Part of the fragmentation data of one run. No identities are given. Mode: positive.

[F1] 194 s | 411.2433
# ProductMz|Relative (%)
146.1219|15
153.0511|14
158.9373|14
203.1008|22
207.1139|16
233.1151|100
234.1227|28
250.1160|18
321.1692|14
323.1456|17
349.1982|14
375.2137|16
391.2114|27
409.2221|59

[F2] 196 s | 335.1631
# ProductMz|Relative (%)
127.0786|81
131.0860|100
171.1145|72
191.0762|75
207.0995|67
233.1202|67
251.1405|68
289.1806|76
301.2137|99
315.1908|84
317.1941|82
318.2145|68
333.1417|90
333.2075|73

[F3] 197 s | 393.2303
# ProductMz|Relative (%)
151.1117|30
187.1080|30
189.0924|32
193.0754|28
219.1338|28
223.1108|38
310.1770|26
313.1840|33
345.1620|30
359.2149|27
366.1729|27
372.2432|38
373.1934|42
391.2073|100

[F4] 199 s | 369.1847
# ProductMz|Relative (%)
149.0966|10
161.0973|8
189.0881|13
193.1211|8
257.0777|10
271.1630|8
295.1481|13
303.1589|8
319.2328|8
321.1716|9
351.2090|9
352.2173|10
363.1977|8
369.1796|100

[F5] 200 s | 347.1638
# ProductMz|Relative (%)
135.0554|50
151.1068|40
155.1087|34
163.1081|32
189.1153|33
197.0874|39
209.0940|100
230.1189|37
267.1199|30
273.1280|40
273.1612|66
275.1289|30
278.1433|30
345.1805|63

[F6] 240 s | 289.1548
# ProductMz|Relative (%)
127.0754|9
166.1365|10
173.1190|11
184.9849|11
188.1179|12
199.1395|9
212.0059|10
273.2562|10
280.1960|10
286.3031|10
287.1183|13
287.1528|11
287.3307|13
289.1528|100

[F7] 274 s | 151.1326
# ProductMz|Relative (%)
71.9247|17
105.0700|17
110.0692|19
120.0803|21
134.0939|67
135.1041|100
136.1107|20
136.1316|19
148.1205|23
149.1100|18
151.1336|45

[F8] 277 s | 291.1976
# ProductMz|Relative (%)
112.1116|30
117.0747|44
123.1165|31
144.1048|27
145.1407|34
149.0956|27
160.1334|100
165.1321|32
172.0546|28
183.1326|27
205.0843|31
257.2220|30
261.1454|36
273.2236|43

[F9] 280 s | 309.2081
# ProductMz|Relative (%)
121.0631|43
146.1083|6
165.0908|6
194.1289|23
233.1869|7
235.1318|100
236.1320|22
237.1385|6
249.1486|6
251.2024|10
263.1653|6
291.1941|10
292.1998|16
309.2047|76

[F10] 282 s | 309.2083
# ProductMz|Relative (%)
121.0629|25
139.0733|5
165.0895|5
180.1117|5
183.1354|5
194.1271|14
195.1305|7
221.1111|5
235.1320|100
236.1327|20
291.1900|8
292.1989|8
307.1529|5
307.1875|5

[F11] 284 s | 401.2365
# ProductMz|Relative (%)
121.1026|38
123.1141|48
177.0879|47
201.1373|51
239.0906|53
245.1154|41
314.1885|42
315.1749|56
331.1866|55
353.1692|37
355.1880|100
385.2367|39
386.2395|88
399.2097|54

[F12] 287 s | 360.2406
# ProductMz|Relative (%)
115.0715|6
131.0872|6
138.0394|7
142.0825|6
171.1112|6
180.0923|7
185.1357|7
218.1052|7
260.1433|7
270.1365|6
283.2142|6
328.2090|6
358.2121|11
360.2354|100

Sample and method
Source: Cyanobacteria
Acquired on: maXis
Preparation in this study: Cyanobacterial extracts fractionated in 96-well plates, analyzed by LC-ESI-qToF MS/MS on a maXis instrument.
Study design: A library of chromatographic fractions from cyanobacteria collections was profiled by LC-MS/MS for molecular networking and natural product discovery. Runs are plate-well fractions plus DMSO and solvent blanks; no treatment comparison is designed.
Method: LC-ESI-qToF MS/MS, maXis
Dataset: Cyanobacteria
